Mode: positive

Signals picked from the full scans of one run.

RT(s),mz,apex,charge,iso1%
788,338.347,6.1e0,-,-
790,128.954,1.2e1,-,-
790,101.504,9.1e0,-,-
791,243.882,3.1e1,-,-
791,156.980,9.1e0,-,-
792,117.960,1.5e1,-,-
793,113.965,2.5e1,-,-
793,452.395,7.1e0,-,-
794,184.985,5.5e1,-,-
794,144.981,1.6e1,-,-
794,546.408,7.1e0,-,-
794,512.422,6.6e0,-,-
795,140.998,3.5e1,-,-
795,223.987,1.6e1,-,-
795,158.004,1.2e1,-,-
795,337.277,2.3e1,-,-
797,473.348,9.1e0,-,-
798,154.971,2.2e1,-,-
798,313.904,1.2e1,-,-
798,146.978,1.2e1,-,-
798,158.010,1.0e1,-,-
798,115.966,3.2e1,-,-
799,223.987,1.6e1,-,-
799,531.391,1.0e1,-,-
799,138.971,9.1e0,-,-
800,158.960,2.3e1,-,-
800,284.911,1.6e1,-,-
800,243.880,2.7e1,-,-
800,144.977,8.7e0,-,-
802,487.366,1.5e1,-,-
802,245.877,1.3e1,-,-
802,101.013,1.1e1,-,-
802,153.972,7.1e0,-,-
802,243.887,2.8e1,-,-
802,110.018,2.3e1,-,-
802,156.996,1.1e1,-,-
804,100.015,1.5e1,-,-
804,117.963,1.1e1,-,-
805,101.071,2.0e1,-,-
805,488.360,7.8e0,-,-
806,117.959,1.4e1,-,-
807,137.965,1.8e1,-,-
807,128.947,1.1e1,-,-
807,243.888,3.1e1,-,-
807,465.255,3.0e1,-,-
807,424.374,7.1e0,-,-
808,100.959,9.1e0,-,-
808,186.972,3.7e1,-,-
808,112.517,3.3e1,-,-
808,158.000,1.9e1,-,-
808,101.010,8.1e0,-,-
808,103.960,7.1e0,-,-
809,243.881,3.6e1,-,-
810,100.013,1.7e1,-,-
810,144.982,1.6e1,-,-
810,195.986,8.1e0,-,-
810,178.985,7.4e0,-,-
810,165.986,1.7e1,-,-
811,271.089,1.0e1,-,-
811,394.347,9.6e0,-,-
811,125.980,7.8e0,-,-
812,111.520,5.1e1,-,-
812,505.249,2.1e1,-,-
812,312.261,3.3e1,-,-
812,537.186,1.3e1,-,-
813,223.992,2.5e1,-,-
813,142.994,2.2e1,-,-
813,408.369,1.1e1,-,-
813,158.964,2.3e1,-,-
813,101.505,1.2e1,-,-
814,111.522,4.9e1,-,-
814,165.988,2.3e1,-,-
814,506.259,1.2e1,-,-
814,839.562,6.1e0,-,-
815,465.260,5.5e1,-,-
815,114.011,7.1e0,-,-
815,101.069,1.8e1,-,-
815,540.195,1.1e1,-,-
815,101.967,8.5e0,-,-
816,140.998,3.2e1,-,-
816,312.263,3.0e1,-,-
817,270.096,1.9e1,-,-
817,242.887,7.1e0,-,-
817,465.254,4.4e1,-,-
817,302.982,1.8e1,-,-
819,685.144,7.1e0,-,-
819,161.976,6.2e0,-,-
819,201.975,6.1e0,-,-
819,539.185,4.1e1,-,-
820,284.909,1.8e1,-,-
820,154.970,1.3e1,-,-
820,878.606,1.2e1,-,-
820,108.962,7.0e0,-,-
821,483.255,1.7e1,-,-
821,304.968,1.3e1,-,-
821,158.001,1.0e1,-,-
822,340.358,1.9e1,-,-
823,142.989,2.5e1,-,-
823,541.172,1.9e1,-,-
824,258.905,1.0e1,-,-
824,124.955,8.1e0,-,-
824,685.140,6.1e0,-,-
824,270.099,2.4e1,-,-
825,125.969,1.4e1,-,-
825,154.964,1.3e1,-,-
825,101.011,8.1e0,-,-
826,182.195,9.1e0,-,-
826,506.238,7.1e0,-,-
827,465.254,3.6e1,-,-
827,312.267,3.1e1,-,-
827,138.974,1.2e1,-,-
827,286.903,8.1e0,-,-
827,862.629,7.1e0,-,-
827,447.246,3.0e1,-,-
828,443.327,1.3e1,-,-
828,241.885,2.5e1,-,-
828,818.586,8.3e0,-,-
829,186.984,3.1e1,-,-
829,101.070,2.0e1,-,-
829,154.967,1.5e1,-,-
830,639.140,9.1e0,-,-
830,178.987,7.1e0,-,-
830,158.988,6.1e0,-,-
830,114.021,7.5e0,-,-
830,274.867,6.7e0,-,-
832,137.966,1.1e1,-,-
832,142.990,1.7e1,-,-
832,256.919,1.3e1,-,-
832,377.331,9.1e0,-,-
832,130.964,7.1e0,-,-
832,101.513,7.1e0,-,-
833,284.916,1.5e1,-,-
833,385.282,9.1e0,-,-
833,531.406,7.1e0,-,-
833,165.992,1.7e1,-,-
833,452.410,1.5e1,-,-
833,435.226,9.1e0,-,-
834,112.090,1.3e1,-,-
834,101.008,1.1e1,-,-
835,128.952,6.2e0,-,-
835,142.992,2.3e1,-,-
836,102.126,1.2e1,-,-
836,178.995,8.3e0,-,-
837,143.958,4.8e1,-,-
837,163.993,8.1e0,-,-
837,128.957,6.3e0,-,-
837,284.910,2.4e1,-,-
838,241.889,2.5e1,-,-
838,100.012,1.9e1,-,-
838,730.559,8.1e0,-,-
838,906.672,6.1e0,-,-
839,140.995,5.0e1,-,-
839,614.472,1.1e1,-,-
839,117.957,1.5e1,-,-
839,154.964,1.1e1,-,-
840,137.966,1.1e1,-,-
840,556.432,8.6e0,-,-
840,142.987,1.9e1,-,-
840,256.915,1.2e1,-,-
840,125.973,1.2e1,-,-
840,195.993,7.1e0,-,-
841,487.343,1.1e1,-,-
841,100.959,8.7e0,-,-
841,848.632,6.1e0,-,-
841,114.016,1.3e1,-,-
841,571.455,1.1e1,-,-
841,617.397,8.1e0,-,-
842,165.991,1.7e1,-,-
842,112.517,3.5e1,-,-
842,101.073,2.4e1,-,-
843,182.968,3.9e1,-,-
843,417.242,7.0e0,-,-
843,633.437,6.1e0,-,-
843,243.886,5.5e1,-,-
843,141.983,5.0e1,-,-
843,616.425,1.1e1,-,-
844,614.478,1.2e1,-,-
844,125.967,1.1e1,-,-
844,840.561,9.1e0,-,-
844,468.413,8.1e0,-,-
844,215.888,6.1e0,-,-
845,117.959,1.1e1,-,-
845,144.976,1.2e1,-,-
845,484.378,7.1e0,-,-
846,101.012,1.2e1,-,-
846,487.365,8.1e0,-,-
846,145.954,2.5e1,-,-
846,142.987,2.1e1,-,-
846,101.505,1.1e1,-,-
846,111.981,7.4e0,-,-
847,137.962,9.5e0,-,-
847,140.962,9.1e0,-,-
847,201.981,6.1e0,-,-
847,138.972,9.8e0,-,-
847,512.411,8.5e0,-,-
848,165.987,1.7e1,-,-
848,245.879,2.1e1,-,-
848,774.562,1.1e1,-,-
849,284.910,2.5e1,-,-
849,618.580,1.2e1,-,-
849,478.431,9.1e0,-,-
849,564.546,8.1e0,-,-
849,101.967,7.1e0,-,-
849,570.452,1.5e1,-,-
849,256.923,1.2e1,-,-
849,340.369,8.6e0,-,-
850,186.983,3.3e1,-,-
850,101.505,1.1e1,-,-
850,142.995,2.5e1,-,-
850,702.538,1.5e1,-,-
850,422.386,9.1e0,-,-
851,112.083,8.3e0,-,-
851,149.022,6.1e0,-,-
851,394.340,7.1e0,-,-
852,380.333,8.1e0,-,-
852,540.434,7.1e0,-,-
853,286.904,1.2e1,-,-
853,335.144,1.0e1,-,-
853,112.519,3.3e1,-,-
854,140.994,4.5e1,-,-
854,626.645,6.1e0,-,-
854,368.419,7.3e0,-,-
855,182.964,3.8e1,-,-
855,335.249,1.6e1,-,-
855,101.507,1.3e1,-,-
855,496.408,1.0e1,-,-
855,634.627,9.1e0,-,-
855,594.610,9.1e0,-,-
855,115.965,3.3e1,-,-
855,215.888,1.1e1,-,-
855,185.982,7.1e0,-,-
856,100.011,2.1e1,-,-
856,549.417,4.7e1,-,-
856,384.190,3.8e1,1,38
856,734.442,2.6e1,-,-
856,145.959,2.6e1,-,-
856,102.130,8.1e0,-,-
857,711.449,4.3e1,1,48
857,734.459,1.9e1,-,-
857,158.966,1.8e1,-,-
857,101.069,1.2e1,-,-
857,313.910,1.0e1,-,-
857,767.387,8.1e0,-,-
857,246.889,7.1e0,-,-
857,612.580,7.1e0,-,-
858,128.948,1.0e1,-,-
858,100.964,7.1e0,-,-
858,186.977,3.7e1,-,-
858,614.492,1.8e1,-,-
859,138.978,1.3e1,-,-
859,619.413,1.0e1,-,-
859,223.987,2.7e1,-,-
859,313.902,1.1e1,-,-
859,635.402,1.0e1,-,-
861,617.418,5.2e1,-,-
861,616.409,3.7e1,-,-
861,578.556,9.1e0,-,-
862,599.412,4.3e1,-,-
862,245.882,2.8e1,-,-
862,510.424,1.0e1,-,-
862,660.652,6.1e0,-,-
862,110.014,1.4e1,-,-
862,140.467,6.1e0,-,-
863,117.961,1.4e1,-,-
863,142.992,2.2e1,-,-
864,137.964,1.2e1,-,-
864,284.914,2.4e1,-,-
865,144.981,1.6e1,-,-
865,145.956,3.2e1,-,-
865,101.008,1.2e1,-,-
865,593.563,6.7e0,-,-
866,101.506,1.3e1,-,-
866,447.251,3.5e1,-,-
866,443.340,1.6e1,-,-
866,270.099,1.3e1,-,-
866,117.958,1.3e1,-,-
866,492.454,7.4e0,-,-
866,509.402,6.2e0,-,-
867,568.572,8.1e0,-,-
868,338.336,1.2e1,-,-
868,165.994,1.4e1,-,-
868,632.596,1.3e1,-,-
868,746.535,1.2e1,-,-
869,608.603,1.4e1,-,-
869,137.965,9.1e0,-,-
869,518.459,1.3e1,-,-
870,566.558,1.7e1,-,-
870,182.191,1.4e1,-,-
870,336.317,9.1e0,-,-
870,110.018,1.6e1,-,-
871,282.904,6.1e0,-,-
871,141.984,5.3e1,-,-
871,574.518,1.1e1,-,-
871,101.969,7.1e0,-,-
872,367.193,2.4e1,-,-
872,311.254,2.1e1,-,-
872,466.258,1.8e1,-,-
873,448.240,1.7e1,-,-
873,138.978,1.2e1,-,-
873,606.604,1.1e1,-,-
874,608.607,1.6e1,-,-
874,538.520,1.2e1,-,-
874,506.250,9.8e0,-,-
874,526.527,1.8e1,-,-
874,286.908,1.6e1,-,-
874,630.580,1.1e1,-,-
874,271.098,8.1e0,-,-
875,114.015,1.2e1,-,-
875,137.969,8.1e0,-,-
875,178.984,1.0e1,-,-
876,504.460,1.0e1,-,-
876,125.971,9.1e0,-,-
876,715.179,7.1e0,-,-
876,656.614,7.1e0,-,-
876,567.568,7.1e0,-,-
877,550.522,2.2e1,-,-
877,660.633,9.1e0,-,-
877,158.956,7.4e0,-,-
877,115.966,2.7e1,-,-
877,241.886,1.6e1,-,-
877,110.019,1.6e1,-,-
878,145.955,3.6e1,-,-
878,540.184,1.0e1,-,-
878,102.125,7.7e0,-,-
879,284.909,2.6e1,-,-
879,562.528,1.3e1,-,-
879,141.984,5.3e1,-,-
879,620.602,1.8e1,-,-
880,256.266,3.9e1,-,-
880,524.504,1.6e1,-,-
880,182.195,1.4e1,-,-
880,602.565,1.3e1,-,-
880,564.552,1.3e1,-,-
880,526.540,7.1e0,-,-
880,128.954,6.3e0,-,-
880,594.591,1.5e1,-,-
880,494.461,1.2e1,-,-
880,113.961,9.1e0,-,-
881,538.535,1.9e1,-,-
881,137.961,9.5e0,-,-
881,581.569,9.1e0,-,-
881,492.448,1.7e1,-,-
881,399.312,1.0e1,-,-
882,638.309,3.5e1,-,-
882,165.991,1.6e1,-,-
882,506.465,1.3e1,-,-
882,588.531,1.3e1,-,-
882,639.140,1.3e1,-,-
882,536.525,1.1e1,-,-
883,594.582,1.8e1,-,-
883,567.561,8.1e0,-,-
883,113.963,7.1e0,-,-
883,539.180,2.4e1,-,-
883,291.608,6.1e0,-,-
884,182.966,3.8e1,-,-
884,580.567,1.9e1,-,-
884,399.301,1.2e1,-,-
884,621.624,7.1e0,-,-
884,505.255,2.7e1,-,-
884,578.566,1.7e1,-,-
885,520.493,1.7e1,-,-
885,378.349,1.2e1,-,-
885,660.646,9.1e0,-,-
885,606.588,1.6e1,-,-
885,623.639,6.1e0,-,-
886,284.912,3.7e1,-,-
886,117.955,1.1e1,-,-
886,112.517,3.7e1,-,-
886,552.532,2.0e1,-,-
886,596.606,1.5e1,-,-
886,540.540,1.5e1,-,-
886,271.091,1.1e1,-,-
887,466.263,2.2e1,-,-
887,448.252,2.1e1,-,-
887,165.989,1.6e1,-,-
887,137.964,1.0e1,-,-
887,140.994,4.9e1,-,-
887,100.009,2.1e1,-,-
887,576.533,1.8e1,-,-
887,138.973,1.1e1,-,-
888,245.879,4.3e1,-,-
888,101.069,2.8e1,-,-
888,715.202,9.7e0,-,-
888,125.968,6.5e0,-,-
889,270.092,2.2e1,-,-
889,538.530,2.0e1,-,-
889,662.642,1.3e1,-,-
889,614.557,9.1e0,-,-
889,564.549,2.4e1,-,-
889,541.193,2.0e1,-,-
889,481.446,8.1e0,-,-
890,145.960,2.9e1,-,-
890,620.626,1.7e1,-,-
890,338.345,1.6e1,-,-
890,637.295,1.3e1,-,-
890,484.381,1.0e1,-,-
890,550.514,2.0e1,-,-
890,453.775,2.0e1,-,-
890,566.563,1.8e1,-,-
890,546.502,1.6e1,-,-
